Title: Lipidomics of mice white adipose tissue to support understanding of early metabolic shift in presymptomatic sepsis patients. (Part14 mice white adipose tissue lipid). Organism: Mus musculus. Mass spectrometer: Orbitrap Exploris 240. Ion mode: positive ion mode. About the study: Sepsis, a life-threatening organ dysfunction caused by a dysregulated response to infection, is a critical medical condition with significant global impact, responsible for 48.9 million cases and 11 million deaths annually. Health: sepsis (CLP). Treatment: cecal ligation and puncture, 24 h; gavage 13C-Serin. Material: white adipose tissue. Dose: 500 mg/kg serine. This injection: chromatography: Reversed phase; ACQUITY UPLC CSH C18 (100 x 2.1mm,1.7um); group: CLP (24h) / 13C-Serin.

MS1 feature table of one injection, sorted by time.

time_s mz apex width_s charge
439 612.521 7.1e5 7 1
440 627.536 4.2e6 8 1
440 743.579 1.5e6 22 -
440 846.603 1.2e6 7 1
440 925.514 8.4e5 7 1
440 880.588 8.0e5 5 -
440 772.574 1.1e6 16 -
440 793.557 9.3e5 9 2
440 931.610 6.6e5 11 -
441 560.467 6.6e5 8 -
442 820.525 5.6e6 8 1
442 705.561 2.3e6 15 -
442 858.598 1.8e6 8 1
442 866.525 1.2e6 9 -
442 740.522 3.8e6 11 1
442 790.575 2.1e6 9 1
442 439.415 1.8e6 12 1
442 872.539 7.8e5 8 -
442 805.051 7.7e5 6 -
442 1184.841 7.1e5 5 -
442 777.034 6.9e5 8 -
443 801.544 1.0e6 6 2
443 786.504 9.8e5 7 -
443 730.601 7.9e5 6 -
443 780.591 2.7e6 7 1
443 674.535 2.0e6 8 1
443 1454.057 1.8e6 6 1
443 410.762 1.0e6 5 -
443 930.607 9.0e5 10 -
443 842.626 6.8e5 7 -
444 644.490 9.4e5 6 -
444 1173.340 7.0e5 3 -
445 762.529 4.8e6 8 1
445 698.538 1.4e6 5 1
445 789.542 1.2e6 5 2
445 782.061 1.1e6 5 -
445 648.520 9.4e5 8 1
445 540.499 1.6e6 6 1
445 526.447 1.1e6 7 1
446 522.488 1.9e6 7 -
446 749.532 1.8e6 16 -
446 660.525 6.9e5 13 -
447 1430.059 1.4e6 6 1
447 740.559 4.6e6 8 1
447 759.482 2.1e6 8 -
447 203.086 2.0e6 20 -
447 655.492 1.4e6 8 1
448 748.528 3.8e6 8 -
448 610.508 2.1e6 8 1
448 759.502 1.7e6 6 -
448 678.569 1.3e6 9 1
448 624.520 1.2e6 10 -
448 1480.075 1.0e6 8 1
448 620.488 8.2e5 10 -
448 554.478 7.9e5 8 -
448 759.456 7.9e5 4 -
448 777.542 7.8e5 7 2
448 621.491 6.5e5 5 -
449 610.481 1.0e6 7 -
449 1490.118 9.6e5 18 1
449 603.402 1.3e6 7 1
449 634.481 1.1e6 6 -
450 710.512 3.0e6 11 1
450 598.505 6.6e5 11 -
451 587.427 1.7e6 7 1
451 659.526 1.5e6 10 -
451 586.438 1.1e6 8 -
451 680.481 8.3e5 7 1
452 754.575 3.0e6 9 1
452 483.441 1.5e6 7 1
452 812.614 1.1e6 7 1
452 652.514 7.5e5 7 1
452 505.423 6.8e5 7 -
453 908.294 1.4e6 7 -
453 816.263 8.5e5 7 -
453 817.264 7.7e5 7 -
453 837.200 7.3e5 7 -
453 894.277 6.9e5 7 1
453 704.558 6.2e6 20 -
453 880.262 2.0e6 6 1
454 910.291 1.1e6 7 1
454 817.193 1.0e6 7 1
454 808.486 9.1e5 7 1
454 836.199 8.3e5 7 -
454 771.514 6.6e5 8 1
455 830.567 5.0e6 12 1
455 728.558 2.8e6 12 1
455 577.519 1.2e6 9 1
455 909.294 1.1e6 7 -
455 750.540 1.1e6 17 -
455 608.489 7.6e5 8 1
455 690.541 1.2e6 10 1
456 820.584 2.9e6 8 1
456 536.504 1.6e6 7 1
456 846.541 1.3e6 14 1
457 771.573 1.4e6 9 -
457 558.486 9.3e5 6 -
457 518.493 9.1e5 7 -
457 736.528 7.1e5 14 -
457 654.562 1.5e6 12 -
457 700.577 1.2e6 7 1
457 880.590 7.7e5 12 1
458 788.545 1.1e6 12 -
458 812.599 8.7e5 4 -
458 815.554 8.2e5 10 1
458 758.640 2.8e6 5 -
458 848.542 8.2e5 12 -
458 456.441 7.0e5 9 1
459 1182.332 6.5e5 5 1
460 673.475 7.3e5 6 -
460 698.512 5.7e6 11 1
460 720.553 5.4e6 11 1
460 796.525 5.3e6 11 1
460 835.604 4.1e6 11 1
460 759.644 2.1e6 9 -
460 657.506 1.9e6 8 1
460 769.555 1.1e6 8 2
460 781.055 1.1e6 7 -
460 818.276 6.6e5 9 -
461 777.233 5.4e6 8 1
461 708.614 4.8e6 8 1
461 680.581 2.9e6 8 1
461 842.522 1.6e6 12 1
461 805.266 1.2e6 5 1
461 778.047 1.1e6 7 2
461 1393.084 1.0e6 6 1
461 669.154 9.3e5 10 1
461 1182.829 7.0e5 8 2
462 741.194 4.1e6 8 1
462 804.262 1.4e6 8 -
462 1148.841 1.0e6 4 -
462 694.599 9.5e5 6 1
462 759.456 9.1e5 8 -
462 678.603 7.9e5 14 -
462 831.656 7.4e5 7 -
462 917.544 8.7e5 10 1
463 759.501 1.6e6 6 -
463 679.572 1.4e6 8 -
463 777.541 1.2e6 7 -
463 780.228 9.7e5 8 1
463 398.762 8.5e5 13 -
464 758.687 1.5e6 5 -
464 692.586 1.5e6 7 -
464 660.497 4.4e6 8 1
464 674.537 2.5e6 7 1
465 655.492 2.9e6 7 1
465 707.601 2.9e6 7 -
465 838.560 2.1e6 9 1
465 582.473 1.7e6 7 1
465 671.464 1.5e6 7 1
466 678.567 3.1e6 7 -
466 1448.071 6.6e5 6 -
466 419.388 6.6e5 11 -
466 693.586 6.4e5 7 -
466 540.499 9.8e5 8 -
467 512.467 8.4e5 8 1
467 477.430 7.7e5 14 1
467 540.463 7.2e5 9 -
467 533.396 7.1e5 7 -
468 564.462 1.6e6 8 1
468 517.423 9.3e5 9 1
468 411.383 8.9e5 8 1
468 483.441 8.8e5 9 1
468 652.515 7.5e5 6 1
468 873.585 7.3e5 9 1
469 612.520 4.3e6 7 1
469 617.476 2.9e6 7 1
470 615.459 9.1e5 7 1
470 633.450 8.5e5 6 1
470 610.504 1.7e6 7 1
470 655.569 1.1e6 9 1
470 659.523 7.6e5 6 1
470 466.433 6.8e5 9 -
471 640.551 2.4e6 5 1
471 524.504 1.9e6 9 1
471 510.488 1.3e6 6 1
471 682.594 9.4e5 9 1
471 668.583 9.0e5 9 1
471 626.535 8.4e5 9 1
472 717.593 1.7e6 9 1
472 730.571 1.3e6 15 1
472 538.519 1.1e6 9 1
472 499.412 6.5e5 11 1
472 465.430 1.8e6 9 -
472 496.473 1.4e6 9 1
472 598.505 1.4e6 9 -
472 482.457 8.6e5 11 -
473 461.435 5.0e6 14 1
474 607.412 1.0e6 7 1
474 820.585 3.8e6 8 1
474 586.483 2.8e6 7 1
474 822.541 2.5e6 8 1
474 673.478 2.0e6 7 1
474 385.274 1.0e6 8 1
475 657.506 4.2e6 8 1
475 694.599 2.0e6 8 1
475 430.380 1.3e6 8 1
475 706.562 6.9e5 14 1
476 680.582 5.9e6 8 1
476 762.600 2.1e6 9 1
